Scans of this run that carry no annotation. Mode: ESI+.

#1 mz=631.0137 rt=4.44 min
631.0128 | 100; 133.0850 | 34; 89.0598 | 27; 177.1096 | 26; 629.0060 | 18; 629.3324 | 14; 144.0757 | 13; 628.6732 | 13; 105.0309 | 12; 166.0867 | 12; 525.2891 | 11; 163.0723 | 11; 317.0947 | 10; 327.1558 | 9; 161.0587 | 9; 392.9348 | 9; 168.1078 | 9; 377.1196 | 8; 188.1002 | 8; 221.1452 | 8; 349.1804 | 8; 337.1063 | 8

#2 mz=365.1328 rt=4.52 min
365.1328 | 100; 363.1751 | 97; 349.1952 | 41; 251.1240 | 31; 178.9970 | 24; 265.1038 | 24; 307.1865 | 24

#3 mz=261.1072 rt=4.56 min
261.1059 | 100; 160.9895 | 19; 178.9997 | 18; 197.0097 | 9; 105.0325 | 8; 161.9934 | 5; 106.0364 | 4; 162.9905 | 4; 215.0229 | 4; 198.0155 | 3; 164.9821 | 3; 180.0055 | 3; 182.9968 | 2; 191.0583 | 2; 201.0044 | 2; 211.0256 | 1; 165.9911 | 1; 183.9990 | 1; 217.0259 | 1; 193.0157 | 1; 189.0424 | 1; 117.9995 | 1; 115.0068 | 1; 199.0120 | 1; 170.1027 | 1; 180.9983 | 1; 195.0277 | 1; 96.9937 | 1; 133.0163 | 1; 229.0430 | 1; 147.9762 | 1; 216.0221 | 1; 148.0999 | 1; 173.0492 | 1; 56.8939 | 1; 106.9789 | 1

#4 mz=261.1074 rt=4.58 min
261.1067 | 100; 160.9895 | 13; 178.9984 | 11; 197.0085 | 7; 215.0216 | 4; 105.0324 | 4; 216.0220 | 3; 106.0366 | 3; 161.9936 | 3; 115.0070 | 2; 198.0160 | 2; 211.0234 | 2; 165.9892 | 2; 193.0169 | 2; 131.0011 | 2; 81.0322 | 2; 164.9816 | 1; 77.0375 | 1; 95.0476 | 1; 96.9948 | 1; 93.0008 | 1; 116.9893 | 1; 191.0564 | 1; 165.0952 | 1; 182.9910 | 1; 115.0556 | 1; 112.9914 | 1; 166.9948 | 1; 84.9656 | 1; 107.0427 | 1; 180.0021 | 1; 163.0714 | 1; 91.0536 | 1; 157.8322 | 1; 219.9233 | 1; 180.9481 | 1

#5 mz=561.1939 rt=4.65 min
323.0770 | 100; 295.0823 | 39; 341.0870 | 29; 277.0726 | 26; 313.0927 | 22; 178.9999 | 20; 160.9894 | 18; 261.1075 | 17; 324.0793 | 16; 197.0107 | 12; 215.0200 | 9; 296.0860 | 7; 262.1100 | 6; 342.0916 | 5; 237.0411 | 5; 515.1877 | 4; 278.0755 | 4; 314.0953 | 3; 219.0299 | 3; 399.1078 | 2; 255.0514 | 2; 325.0783 | 2; 163.0746 | 2; 161.9935 | 2; 297.0881 | 2; 180.0016 | 2; 516.1943 | 2; 323.1844 | 1; 417.1203 | 1; 327.0724 | 1; 321.1636 | 1; 263.1135 | 1; 201.0431 | 1; 198.0134 | 1

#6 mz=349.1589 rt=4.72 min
349.1594 | 100; 181.0477 | 18; 137.0216 | 18; 149.0585 | 14; 347.1397 | 13; 233.0766 | 9; 105.0328 | 9; 105.0671 | 6; 107.0839 | 4; 193.0822 | 4; 151.1100 | 3; 347.1961 | 3; 179.0035 | 3; 267.1154 | 3

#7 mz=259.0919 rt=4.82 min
259.0921 | 100; 91.0491 | 5; 179.0031 | 4; 105.0313 | 4; 197.0128 | 4

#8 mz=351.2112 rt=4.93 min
351.2101 | 100; 349.1938 | 23; 149.0579 | 6; 160.9890 | 5; 91.0534 | 4; 105.0342 | 4; 107.0880 | 4; 167.1051 | 4

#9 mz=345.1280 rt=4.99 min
345.1281 | 100; 135.0426 | 63; 179.0685 | 63; 149.0584 | 48; 105.0324 | 20; 180.0716 | 11; 163.0738 | 8; 136.0461 | 7; 239.1064 | 7; 167.0831 | 5; 283.0931 | 4; 195.0811 | 4; 77.0378 | 4; 109.0998 | 3; 150.0632 | 3; 193.1195 | 3; 149.1302 | 3; 145.0985 | 2; 155.1085 | 2

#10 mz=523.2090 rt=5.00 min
463.1898 | 100; 523.2087 | 87; 521.3367 | 50; 403.1682 | 36; 201.1248 | 30; 117.0685 | 24; 464.1923 | 20; 283.1286 | 19; 332.1006 | 18; 343.1515 | 18; 143.0851 | 12; 520.3281 | 12; 404.1713 | 8; 405.1797 | 7; 159.1172 | 7; 261.1098 | 6; 140.0128 | 6; 155.0838 | 5; 131.0831 | 5; 107.0836 | 5; 129.0684 | 5; 503.3125 | 4; 281.0674 | 4; 145.1037 | 4; 137.0940 | 4; 333.1636 | 4; 520.2879 | 4; 384.9630 | 4; 183.1168 | 4; 219.1333 | 4; 223.1109 | 4; 245.0695 | 4; 307.1470 | 4; 331.1543 | 3

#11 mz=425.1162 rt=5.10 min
425.1157 | 100; 163.0731 | 39; 105.0336 | 17; 149.0596 | 14; 233.0739 | 11; 240.2318 | 7; 151.1100 | 6; 203.0605 | 5; 422.2563 | 5; 127.1131 | 5; 193.0464 | 5; 423.2492 | 5; 422.2151 | 5; 381.0892 | 4

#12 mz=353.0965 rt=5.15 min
353.0952 | 100; 351.2124 | 9; 149.0586 | 7; 197.0061 | 3; 122.0296 | 2

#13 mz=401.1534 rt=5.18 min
401.1534 | 100; 227.1272 | 5; 229.0728 | 5; 399.2293 | 5; 119.0868 | 4; 133.0982 | 4; 149.0618 | 4; 107.0854 | 3; 115.9564 | 3; 211.0609 | 3; 105.0302 | 3; 335.1886 | 2; 231.0966 | 2

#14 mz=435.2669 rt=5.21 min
435.2674 | 100; 433.2502 | 20; 433.1802 | 5; 335.1788 | 4; 333.2017 | 4; 149.0590 | 4; 233.0758 | 3; 432.2379 | 3; 145.1015 | 3; 105.0333 | 2; 223.1304 | 2

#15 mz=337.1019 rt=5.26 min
335.1780 | 100; 335.2148 | 40; 337.1023 | 26; 245.0615 | 6; 95.0847 | 5; 165.0869 | 5; 135.0409 | 5; 105.0326 | 5

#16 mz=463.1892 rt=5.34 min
463.1882 | 100; 347.1071 | 24; 233.0764 | 6; 348.1104 | 4; 234.0797 | 2; 461.2833 | 2; 461.2468 | 1; 461.2028 | 1; 149.0573 | 1; 243.0809 | 1; 341.1583 | 1; 349.1165 | 1; 271.1093 | 1; 272.1208 | 1

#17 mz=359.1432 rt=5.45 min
359.1430 | 100; 226.2124 | 13; 254.2456 | 11; 105.0326 | 9; 341.2051 | 7; 163.0730 | 5; 107.0826 | 5

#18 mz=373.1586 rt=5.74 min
268.2622 | 100; 269.2651 | 20; 373.1561 | 14; 371.2755 | 9; 149.0587 | 9; 251.1221 | 4; 133.0650 | 4; 254.2454 | 3; 270.2668 | 3; 161.0559 | 3; 105.0332 | 2; 133.1033 | 2; 371.1683 | 2; 158.9964 | 2; 157.0871 | 2

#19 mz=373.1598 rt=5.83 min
373.1577 | 100; 268.2620 | 90; 358.1975 | 22; 269.2631 | 16; 343.1686 | 13; 211.0798 | 9; 371.2748 | 7; 359.1969 | 6; 211.2019 | 6; 371.2149 | 3; 121.0276 | 3; 179.0683 | 3; 319.1299 | 3; 109.1036 | 3; 233.0734 | 2; 371.1826 | 2

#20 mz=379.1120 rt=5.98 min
149.0586 | 100; 105.0322 | 34; 150.0618 | 11; 118.0480 | 3; 106.0365 | 3; 282.2762 | 2; 283.2836 | 2; 341.2895 | 2; 337.1005 | 2; 88.0391 | 2; 311.2731 | 1; 229.0455 | 1; 147.0796 | 1

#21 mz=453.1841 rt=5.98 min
453.1836 | 100; 149.0588 | 17; 105.0324 | 6; 261.1072 | 3; 140.0656 | 2; 306.0170 | 2; 331.1508 | 1; 235.9728 | 1; 150.0623 | 1; 262.0210 | 1; 332.1552 | 1; 296.0337 | 1

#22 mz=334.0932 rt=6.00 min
149.0587 | 100; 105.0329 | 65; 160.9900 | 26; 179.0001 | 22; 197.0106 | 16; 150.0618 | 10; 215.0213 | 8; 106.0363 | 5; 249.0418 | 4; 267.0509 | 4; 161.9935 | 3; 77.0382 | 2; 180.0028 | 2; 285.0634 | 2; 198.0142 | 1

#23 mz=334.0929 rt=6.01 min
149.0586 | 100; 105.0329 | 65; 160.9901 | 26; 179.0003 | 21; 197.0108 | 17; 150.0619 | 10; 215.0212 | 7; 106.0367 | 4; 267.0516 | 4; 249.0415 | 4; 77.0383 | 3; 161.9931 | 2; 180.0044 | 2; 285.0617 | 2; 198.0128 | 2; 327.0500 | 1; 147.9827 | 1

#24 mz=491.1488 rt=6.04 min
149.0586 | 100; 334.0927 | 99; 105.0327 | 62; 475.1011 | 57; 371.0766 | 19; 160.9902 | 15; 476.1046 | 13; 179.0001 | 13; 267.0529 | 12; 355.2114 | 9; 249.0426 | 9; 150.0613 | 9; 197.0104 | 8; 335.0957 | 8; 373.2208 | 8; 389.0867 | 7; 326.1599 | 7; 106.0364 | 5; 215.0213 | 4; 372.0805 | 4; 337.2040 | 4; 345.0641 | 4; 285.0628 | 4; 271.1116 | 3; 327.0530 | 3; 335.1656 | 3; 273.0750 | 3; 353.0676 | 3; 477.1080 | 2; 375.1385 | 2; 346.0663 | 2; 336.0912 | 2; 335.6689 | 2; 268.0555 | 2; 489.2846 | 2; 326.6616 | 1

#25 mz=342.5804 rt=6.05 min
105.0328 | 100; 149.0586 | 89; 340.2514 | 14; 160.9902 | 14; 179.0011 | 11; 337.2042 | 10; 265.0154 | 9; 150.0611 | 9; 163.0737 | 9; 197.0096 | 9; 238.9966 | 9; 212.9826 | 7; 106.0370 | 5; 220.9879 | 5; 182.9706 | 5; 194.9720 | 5; 283.0257 | 4; 77.0384 | 4; 176.9979 | 3; 215.0175 | 3; 164.9643 | 3; 204.9675 | 3; 320.1947 | 3; 199.0686 | 2; 217.0828 | 2; 284.0356 | 2; 340.3548 | 2; 91.0522 | 2; 169.0099 | 2

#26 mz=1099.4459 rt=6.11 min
1099.4446 | 100; 1039.4257 | 19; 1040.4302 | 11; 979.4055 | 6; 980.4118 | 3; 1041.4291 | 3; 919.3877 | 2; 981.4147 | 2; 537.2811 | 2; 337.1024 | 1; 1042.4393 | 1; 859.3702 | 1; 477.2541 | 1; 920.3851 | 1; 739.3271 | 1; 417.2371 | 1; 299.1762 | 1; 679.3018 | 1; 799.3382 | 1

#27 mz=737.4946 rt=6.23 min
737.4944 | 100; 734.3116 | 4; 735.3197 | 2; 674.2912 | 2; 614.2726 | 1; 157.0993 | 1; 675.3005 | 1; 735.4733 | 1; 494.2322 | 1; 337.0984 | 1

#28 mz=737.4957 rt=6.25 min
737.4952 | 100; 734.3148 | 6; 735.3192 | 3; 674.2959 | 2; 614.2757 | 1; 735.4758 | 1; 494.2285 | 1; 675.2961 | 1; 554.2562 | 1; 673.2997 | 1; 149.0573 | 1; 434.2095 | 1; 423.1943 | 1; 735.4127 | 1; 421.1809 | 1; 468.2035 | 1; 157.0979 | 1; 493.2264 | 1; 239.0814 | 1; 433.2103 | 1; 337.0896 | 1; 337.2366 | 1

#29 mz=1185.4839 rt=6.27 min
1185.4824 | 100; 1125.4647 | 17; 1126.4686 | 10; 1065.4414 | 5; 1127.4680 | 4; 1066.4518 | 2; 1005.4326 | 2; 1128.4595 | 1; 1067.4546 | 1; 885.3854 | 1; 357.1438 | 1; 945.4100 | 1; 1006.4286 | 1; 299.1769 | 1; 886.3993 | 1; 946.4125 | 1; 337.1004 | 1; 563.3039 | 1; 623.3170 | 1; 503.2908 | 1; 149.0939 | 1; 425.2408 | 1; 1183.5054 | 1

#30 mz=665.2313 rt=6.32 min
351.1180 | 100; 337.1016 | 49; 352.1209 | 22; 338.1059 | 10; 353.1243 | 3; 357.1434 | 1; 339.1091 | 1; 661.8781 | 1

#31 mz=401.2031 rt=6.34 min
401.2033 | 100; 345.1408 | 39; 271.0690 | 11; 346.1452 | 8; 289.0807 | 8; 160.9913 | 4; 149.0599 | 3; 311.1863 | 3; 282.2772 | 3; 399.3158 | 2; 147.1150 | 2; 161.1310 | 2; 358.1453 | 1; 380.3095 | 1

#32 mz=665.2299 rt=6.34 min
351.1178 | 100; 337.1024 | 74; 352.1208 | 20; 338.1063 | 14; 335.1238 | 4; 353.1227 | 3; 661.8763 | 2; 339.1070 | 2; 663.4236 | 1; 133.0849 | 1; 662.1316 | 1

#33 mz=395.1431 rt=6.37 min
296.2928 | 100; 395.1409 | 22; 379.3118 | 19; 393.1269 | 9; 311.1868 | 9; 149.0599 | 4; 160.9876 | 4; 109.1006 | 4; 293.1779 | 3; 337.1011 | 3; 380.3109 | 3; 115.9573 | 3; 245.0734 | 3; 85.1011 | 3

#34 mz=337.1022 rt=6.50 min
337.1015 | 100; 179.0013 | 5; 278.1315 | 3

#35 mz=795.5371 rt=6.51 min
795.5369 | 100; 793.4677 | 1; 792.4598 | 1; 792.9537 | 1; 337.1005 | 1

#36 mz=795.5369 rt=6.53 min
795.5367 | 100; 337.0995 | 1; 792.4498 | 1; 792.9585 | 1; 793.4584 | 1

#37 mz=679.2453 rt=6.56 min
337.1018 | 100; 365.1327 | 64; 338.1048 | 19; 366.1365 | 13; 337.1974 | 5; 339.1090 | 3; 676.3928 | 3; 367.1382 | 3; 335.2157 | 3; 676.8938 | 2; 335.1836 | 1; 163.0747 | 1; 677.3995 | 1

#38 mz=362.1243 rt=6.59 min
105.0328 | 100; 163.0741 | 39; 160.9904 | 20; 179.0005 | 16; 197.0106 | 11; 215.0209 | 8; 106.0365 | 6; 164.0776 | 5; 77.0388 | 2; 341.0691 | 2; 359.0796 | 1; 219.0302 | 1; 107.0380 | 1; 165.0786 | 1; 237.0409 | 1; 95.0483 | 1; 180.0022 | 1; 161.9953 | 1

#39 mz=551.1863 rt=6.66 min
149.0588 | 100; 105.0331 | 13; 150.0622 | 11; 193.0847 | 7; 333.0899 | 2; 548.3766 | 1

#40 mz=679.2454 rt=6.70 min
365.1328 | 100; 337.1014 | 34; 337.2021 | 23; 366.1361 | 21; 676.3960 | 16; 676.8963 | 15; 319.1931 | 12; 677.3995 | 7; 338.1032 | 6; 335.2171 | 6; 355.2134 | 6; 367.1371 | 3; 338.2070 | 3; 163.0742 | 3; 661.3325 | 3; 320.1944 | 2; 399.1062 | 2; 339.1576 | 2; 336.2212 | 2; 362.1245 | 2; 184.0755 | 1; 676.2825 | 1; 243.0570 | 1; 662.3419 | 1; 557.3094 | 1; 105.0328 | 1; 133.0846 | 1; 356.2171 | 1

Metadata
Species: Homo sapiens
Mass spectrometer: maXis
Sample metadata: treatment: before probiotic supplement; method: C18 RP-UHPLC, positive, Bruker maXis Impact; material: rectal swab; clinical group: pregnant
Study: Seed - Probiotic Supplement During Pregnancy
